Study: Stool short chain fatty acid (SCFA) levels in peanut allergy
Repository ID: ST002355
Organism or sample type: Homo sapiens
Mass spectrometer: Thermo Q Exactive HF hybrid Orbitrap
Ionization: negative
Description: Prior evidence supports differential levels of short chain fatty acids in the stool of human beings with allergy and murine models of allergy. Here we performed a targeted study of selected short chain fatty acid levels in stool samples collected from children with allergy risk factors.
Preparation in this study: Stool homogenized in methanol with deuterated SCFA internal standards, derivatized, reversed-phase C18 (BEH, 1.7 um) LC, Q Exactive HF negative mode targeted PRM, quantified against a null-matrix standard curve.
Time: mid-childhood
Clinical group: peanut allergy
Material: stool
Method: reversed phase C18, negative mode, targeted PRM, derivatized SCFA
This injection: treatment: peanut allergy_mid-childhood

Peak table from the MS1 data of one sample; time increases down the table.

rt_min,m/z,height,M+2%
6.47,222.899,6.2e3,-
6.48,235.990,2.4e4,-
6.48,207.984,8.2e3,-
6.49,353.857,6.3e3,-
6.50,168.980,6.8e3,-
6.50,243.009,7.5e3,-
6.50,174.828,6.2e3,-
6.50,323.100,1.3e4,-
6.50,277.094,9.2e3,-
6.50,340.090,6.1e3,-
6.51,252.099,2.7e4,-
6.51,313.071,6.4e3,-
6.52,263.035,6.4e3,-
6.52,453.127,6.5e3,-
6.52,176.922,6.4e3,-
6.52,168.991,6.4e3,-
6.53,369.906,6.9e3,-
6.53,266.079,2.8e4,-
6.53,189.921,2.4e4,-
6.53,235.861,2.4e4,-
6.53,174.998,1.2e4,-
6.53,201.802,7.9e3,-
6.53,298.996,7.2e3,-
6.53,326.989,6.8e3,-
6.53,291.110,3.5e4,-
6.53,206.057,2.7e4,-
6.53,236.002,7.4e3,-
6.53,196.894,6.7e3,-
6.54,278.078,9.0e3,-
6.55,346.124,2.3e4,-
6.55,318.093,2.1e4,-
6.55,315.074,1.7e4,-
6.55,196.069,1.3e4,-
6.55,266.115,6.9e3,-
6.56,195.002,6.3e3,-
6.57,235.990,2.3e4,-
6.57,179.034,1.3e4,-
6.57,184.897,6.8e3,-
6.57,250.083,1.3e4,-
6.57,207.984,8.5e3,-
6.57,177.844,6.6e3,-
6.58,235.850,7.5e3,-
6.58,310.051,7.0e3,-
6.58,191.019,6.8e3,-
6.58,372.903,6.0e3,-
6.59,209.921,9.3e3,-
6.60,337.116,1.5e4,-
6.60,174.997,1.1e4,-
6.60,166.926,9.8e3,-
6.60,239.087,6.8e3,-
6.61,235.861,2.3e4,-
6.61,320.904,6.4e3,-
6.61,276.063,6.2e3,-
6.62,346.124,1.5e4,-
6.62,280.094,1.2e4,-
6.62,173.002,9.2e3,-
6.62,236.002,7.5e3,-
6.63,299.115,1.0e4,-
6.64,377.951,8.8e3,-
6.64,299.935,3.2e4,-
6.64,211.046,2.4e4,-
6.64,235.990,2.2e4,-
6.64,289.906,3.1e4,-
6.64,291.903,2.2e4,-
6.64,207.984,7.9e3,-
6.65,329.111,1.5e4,-
6.65,359.946,8.5e3,-
6.65,235.851,6.6e3,-
6.65,318.875,6.3e3,-
6.65,242.875,6.1e3,-
6.65,334.103,6.0e3,-
6.65,301.931,1.1e4,-
6.66,422.208,8.9e3,-
6.66,402.117,7.1e3,-
6.66,234.929,6.0e3,-
6.66,302.092,2.1e4,-
6.66,304.089,7.9e3,-
6.67,432.237,2.9e4,-
6.67,386.232,1.8e4,-
6.67,449.227,8.9e3,-
6.67,294.121,1.5e4,-
6.67,315.028,6.9e3,-
6.67,234.984,6.2e3,-
6.67,287.913,6.1e3,-
6.68,308.916,8.1e3,-
6.68,242.014,6.8e3,-
6.68,182.977,6.5e3,-
6.68,311.169,6.1e3,-
6.68,243.009,8.0e3,-
6.68,198.079,2.1e4,-
6.68,196.069,1.8e4,-
6.68,355.004,6.2e3,-
6.69,234.052,1.3e4,-
6.69,174.997,9.2e3,-
6.69,209.921,8.1e3,-
6.69,249.964,7.3e3,-
6.69,311.852,6.4e3,-
6.69,217.013,6.4e3,-
6.70,181.011,7.0e3,-
6.70,153.016,6.6e3,-
6.70,231.029,6.1e3,-
6.71,212.998,6.1e3,-
6.72,238.047,3.4e4,-
6.72,265.911,2.3e4,-
6.73,353.857,6.3e3,-
6.73,235.990,2.2e4,-
6.73,203.013,8.7e3,-
6.74,235.850,7.3e3,-
6.74,207.984,8.1e3,-
6.75,159.065,6.2e3,-
6.75,320.904,6.1e3,-
6.75,355.126,1.2e4,-
6.75,209.079,7.2e3,-
6.76,154.014,2.4e4,-
6.76,328.107,1.0e4,-
6.76,313.032,9.1e3,-
6.76,304.987,6.3e3,-
6.77,249.032,1.6e4,-
6.77,222.899,6.2e3,-
6.78,218.854,7.4e3,-
6.78,335.100,6.6e3,-
6.78,282.129,6.6e3,-
6.78,221.024,6.4e3,-
6.79,296.891,7.9e3,-
6.79,235.992,1.3e4,-
6.79,487.170,8.1e3,-
6.79,418.147,2.2e4,-
6.79,365.111,2.1e4,-
6.79,200.998,9.1e3,-
6.80,360.140,9.3e3,-
6.81,357.121,2.3e4,-
6.81,168.991,7.2e3,-
6.82,165.030,1.9e4,-
6.82,181.009,1.4e4,-
6.82,245.989,6.3e3,-
6.82,429.860,6.8e3,-
6.83,193.050,7.5e3,-
6.83,191.071,7.1e3,-
6.83,227.998,6.3e3,-
6.83,252.063,3.7e4,-
6.83,178.993,1.7e4,-
6.83,280.094,1.3e4,-
6.83,234.761,3.2e4,-
6.83,278.115,1.9e4,-
6.83,180.813,7.5e3,-
6.84,236.759,1.5e4,-
6.84,272.981,1.2e4,-
6.84,308.998,1.2e4,-
6.84,272.899,1.1e4,-
6.84,326.989,1.0e4,-
6.84,266.115,8.5e3,-
6.84,303.028,8.2e3,-
6.84,377.844,7.9e3,-
6.85,197.963,2.1e4,-
6.85,235.991,2.1e4,-
6.85,249.011,1.3e4,-
6.85,307.003,1.2e4,-
6.85,253.031,1.0e4,-
6.85,442.895,7.1e3,-
6.85,180.923,1.7e4,-
6.85,257.025,1.3e4,-
6.85,238.995,1.3e4,-
6.85,345.038,1.0e4,-
6.86,185.006,1.8e4,-
6.86,278.078,1.7e4,-
6.86,251.015,1.7e4,-
6.86,159.981,1.5e4,-
6.86,301.012,2.5e4,-
6.86,293.031,1.9e4,-
6.86,154.995,1.1e4,-
6.87,483.133,2.9e4,-
6.87,186.929,1.6e4,-
6.88,301.120,3.9e4,-
6.88,269.006,2.8e4,-
6.88,172.941,2.4e4,-
6.89,169.091,3.4e4,-
6.89,494.002,3.0e4,-
6.89,232.915,2.9e4,-
6.89,212.043,2.7e4,-
6.89,228.994,2.5e4,-
6.89,349.995,2.1e4,-
6.90,277.097,3.2e4,-
6.90,488.130,3.0e4,-
6.90,251.149,2.8e4,-
6.90,415.986,2.5e4,-
6.90,388.012,2.3e4,-
6.90,271.021,2.2e4,-
6.90,381.020,2.2e4,-
6.90,321.032,4.0e4,-
6.90,250.995,4.0e4,-
6.90,295.028,4.0e4,-
6.90,176.817,3.0e4,-
6.90,239.015,3.0e4,-
6.90,359.104,2.3e4,-
6.90,334.997,2.1e4,-
6.90,180.899,1.8e4,-
6.91,236.999,2.8e4,-
6.91,285.001,2.3e4,-
6.91,319.023,2.2e4,-
6.91,480.127,3.8e4,-
